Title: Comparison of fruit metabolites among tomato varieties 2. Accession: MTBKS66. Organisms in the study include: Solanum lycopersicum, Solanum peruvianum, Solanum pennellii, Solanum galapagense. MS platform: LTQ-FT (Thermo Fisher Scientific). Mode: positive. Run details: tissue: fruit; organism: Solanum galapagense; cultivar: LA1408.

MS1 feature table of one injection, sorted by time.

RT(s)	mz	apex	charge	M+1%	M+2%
3228	609.292	2.6e4	-	-	-
3228	798.544	1.3e4	-	-	-
3228	829.680	1.1e4	-	-	-
3228	1387.779	6.5e3	-	-	-
3228	376.023	5.4e3	-	-	-
3230	658.542	8.9e3	-	-	-
3230	779.552	7.7e3	-	-	-
3232	1387.850	1.9e4	1	90	-
3232	617.503	1.1e4	-	-	-
3232	1140.622	7.8e3	-	-	-
3232	443.389	7.4e3	-	-	-
3234	779.571	6.2e4	1	43	12
3234	799.044	1.3e4	-	-	-
3234	1133.746	8.5e3	-	-	-
3234	249.206	7.3e3	-	-	-
3236	801.552	2.0e4	1	49	-
3236	1200.200	1.2e4	-	-	-
3236	1154.604	9.6e3	-	-	-
3238	817.525	1.5e4	-	-	-
3238	441.322	1.4e4	-	-	-
3238	409.763	1.4e4	-	-	-
3238	784.568	3.5e3	-	-	-
3240	810.613	1.6e4	-	-	-
3240	461.400	1.3e4	-	-	-
3240	1156.600	9.6e3	-	-	-
3242	810.437	6.0e3	-	-	-
3244	377.042	7.5e4	-	-	-
3244	308.001	2.2e4	-	-	-
3244	1200.700	1.0e4	-	-	-
3248	1103.708	8.2e3	-	-	-
3248	311.995	7.7e3	-	-	-
3248	1125.648	6.9e3	-	-	-
3248	540.601	5.8e3	-	-	-
3248	609.240	5.2e3	-	-	-
3253	1123.643	3.4e4	-	-	-
3253	309.998	2.6e4	-	-	-
3253	758.554	1.7e4	-	-	-
3253	540.603	7.4e3	-	-	-
3255	415.198	9.6e3	-	-	-
3255	541.617	4.7e3	-	-	-
